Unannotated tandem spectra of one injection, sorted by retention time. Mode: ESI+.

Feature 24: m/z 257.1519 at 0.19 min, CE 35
strong (>40%):
212.095
weak (<10%):
194.136; 240.142; 194.118; 212.172; 212.008

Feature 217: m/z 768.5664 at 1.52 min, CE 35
strong (>40%):
375.171; 319.108
medium (10-40%):
263.046
weak (<10%):
184.073; 57.070; 431.234; 435.229; 375.249

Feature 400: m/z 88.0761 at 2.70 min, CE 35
strong (>40%):
72.081
medium (10-40%):
65.670; 81.408; 58.120; 50.782; 52.986

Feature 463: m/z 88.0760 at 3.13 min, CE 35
strong (>40%):
72.081
medium (10-40%):
59.679
weak (<10%):
79.629; 54.067

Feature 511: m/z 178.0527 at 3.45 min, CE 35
strong (>40%):
163.087; 56.965; 83.897; 89.061; 85.879; 65.004

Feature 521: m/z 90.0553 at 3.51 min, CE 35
strong (>40%):
72.081
medium (10-40%):
90.055; 72.952

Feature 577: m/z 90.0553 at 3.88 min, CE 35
strong (>40%):
72.081
medium (10-40%):
76.477; 59.410; 58.272; 51.269
weak (<10%):
51.247

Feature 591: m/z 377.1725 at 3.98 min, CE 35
strong (>40%):
212.095
weak (<10%):
90.092; 212.006; 212.171

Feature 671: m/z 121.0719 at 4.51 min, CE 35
strong (>40%):
118.035; 100.025
medium (10-40%):
62.044; 63.045

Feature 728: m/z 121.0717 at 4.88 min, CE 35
strong (>40%):
61.040

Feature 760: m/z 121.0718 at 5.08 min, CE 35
strong (>40%):
100.025; 118.035
medium (10-40%):
107.035; 56.044

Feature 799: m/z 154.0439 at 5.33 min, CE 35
strong (>40%):
110.071
medium (10-40%):
110.060; 98.683; 75.305; 70.438; 91.287; 110.445; 80.235; 116.482; 76.002

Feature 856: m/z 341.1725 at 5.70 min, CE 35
strong (>40%):
212.094
weak (<10%):
212.175

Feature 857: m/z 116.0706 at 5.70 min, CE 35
strong (>40%):
70.066; 116.071

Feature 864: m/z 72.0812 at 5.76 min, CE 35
strong (>40%):
72.081
medium (10-40%):
55.055; 57.058
weak (<10%):
56.050; 53.039

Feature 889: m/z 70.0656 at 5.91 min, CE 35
strong (>40%):
70.066
weak (<10%):
68.050

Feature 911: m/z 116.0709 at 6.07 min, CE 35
strong (>40%):
70.066; 116.071

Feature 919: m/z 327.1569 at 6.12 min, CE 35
strong (>40%):
212.094
weak (<10%):
212.017; 90.092; 212.183

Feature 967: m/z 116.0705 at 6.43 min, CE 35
strong (>40%):
70.066; 116.071

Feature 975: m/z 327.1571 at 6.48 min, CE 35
strong (>40%):
212.095
weak (<10%):
98.984; 212.015

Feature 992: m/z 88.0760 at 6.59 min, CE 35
strong (>40%):
72.081
medium (10-40%):
55.570; 54.328; 55.515

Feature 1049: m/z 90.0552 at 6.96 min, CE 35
strong (>40%):
90.055; 72.081
weak (<10%):
87.948; 69.042; 64.885

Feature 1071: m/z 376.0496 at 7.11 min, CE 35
strong (>40%):
126.022
weak (<10%):
126.059; 108.012

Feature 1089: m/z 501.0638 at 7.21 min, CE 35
strong (>40%):
126.022
weak (<10%):
251.036; 126.062; 125.987

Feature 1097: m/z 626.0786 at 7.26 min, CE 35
strong (>40%):
126.022
medium (10-40%):
251.036
weak (<10%):
126.057; 125.981; 251.010

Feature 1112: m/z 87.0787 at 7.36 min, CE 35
strong (>40%):
70.029; 73.714; 59.040; 52.821

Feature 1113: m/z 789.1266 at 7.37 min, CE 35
strong (>40%):
136.062
medium (10-40%):
428.036; 348.070; 232.083
weak (<10%):
97.029; 427.981; 444.087; 506.138; 113.088; 280.813; 238.891

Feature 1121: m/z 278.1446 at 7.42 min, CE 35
strong (>40%):
132.077
medium (10-40%):
90.055
weak (<10%):
132.119; 132.040

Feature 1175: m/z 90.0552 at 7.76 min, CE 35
strong (>40%):
90.055
medium (10-40%):
72.081; 72.045
weak (<10%):
53.038

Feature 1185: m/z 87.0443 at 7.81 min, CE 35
strong (>40%):
87.044
medium (10-40%):
70.037
weak (<10%):
69.034; 69.053

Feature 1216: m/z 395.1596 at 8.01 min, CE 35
strong (>40%):
184.073
weak (<10%):
86.097; 125.000; 184.047; 184.003; 104.107

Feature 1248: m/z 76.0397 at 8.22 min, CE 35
strong (>40%):
76.040
medium (10-40%):
68.183; 54.479

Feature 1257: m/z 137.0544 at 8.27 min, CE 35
strong (>40%):
110.072; 76.031; 91.050; 102.896; 100.932

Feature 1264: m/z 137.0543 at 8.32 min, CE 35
strong (>40%):
56.965
medium (10-40%):
74.925; 79.919; 55.043

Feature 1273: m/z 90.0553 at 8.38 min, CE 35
strong (>40%):
72.081
medium (10-40%):
90.056; 56.075

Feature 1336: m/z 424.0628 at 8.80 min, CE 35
strong (>40%):
142.026
weak (<10%):
142.070; 142.002

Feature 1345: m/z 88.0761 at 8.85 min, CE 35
strong (>40%):
72.081
medium (10-40%):
70.066; 59.973; 54.938

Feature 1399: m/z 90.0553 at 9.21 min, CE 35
strong (>40%):
72.081

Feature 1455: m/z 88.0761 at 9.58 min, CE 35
strong (>40%):
72.081
medium (10-40%):
72.740; 57.305; 79.995; 81.532; 58.429; 63.178; 55.935; 54.321

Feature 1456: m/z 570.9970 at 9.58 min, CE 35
strong (>40%):
136.062; 232.082
medium (10-40%):
316.907; 468.016; 178.072; 376.906; 97.029; 250.093; 388.050; 433.951
weak (<10%):
529.971; 298.896; 450.005; 214.072; 353.984; 415.939; 335.974; 314.951; 370.040; 394.919; 370.919; 377.985; 352.030; 431.995; 52.002; 412.925; 332.961; 136.017

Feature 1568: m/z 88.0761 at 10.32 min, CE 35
strong (>40%):
72.081
medium (10-40%):
82.935; 79.026; 61.025

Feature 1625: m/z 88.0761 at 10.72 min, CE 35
strong (>40%):
72.081
medium (10-40%):
56.148; 53.560

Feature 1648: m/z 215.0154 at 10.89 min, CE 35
strong (>40%):
215.016
medium (10-40%):
100.233; 106.811; 196.285; 109.899; 165.286; 54.648

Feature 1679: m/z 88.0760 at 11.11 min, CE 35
strong (>40%):
72.081
medium (10-40%):
68.770; 74.632

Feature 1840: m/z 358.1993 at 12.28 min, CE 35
strong (>40%):
212.095
weak (<10%):
212.014; 212.061

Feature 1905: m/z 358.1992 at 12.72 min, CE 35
strong (>40%):
212.095
weak (<10%):
212.128; 212.015

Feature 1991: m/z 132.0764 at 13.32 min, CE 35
strong (>40%):
90.055; 132.077
medium (10-40%):
86.097; 86.061
weak (<10%):
64.894

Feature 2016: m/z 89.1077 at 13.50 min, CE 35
strong (>40%):
72.081
weak (<10%):
72.045

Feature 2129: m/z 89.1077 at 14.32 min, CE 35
strong (>40%):
72.081

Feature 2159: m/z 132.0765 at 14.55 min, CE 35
strong (>40%):
132.077; 90.056; 86.097
medium (10-40%):
86.061

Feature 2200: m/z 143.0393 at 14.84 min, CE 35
strong (>40%):
120.024
medium (10-40%):
97.008
weak (<10%):
102.013; 124.939; 78.998; 75.094; 83.018

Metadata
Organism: Mus musculus
Instrument: Thermo Q Exactive Orbitrap
Material: fetal brain
Health: diabetic pregnancy (hyperglycemic)
Time: embryonic day 15
Genotype: Akita diabetic dam
Treatment: 13C-glucose infusion of dam for 3 hours
Dataset: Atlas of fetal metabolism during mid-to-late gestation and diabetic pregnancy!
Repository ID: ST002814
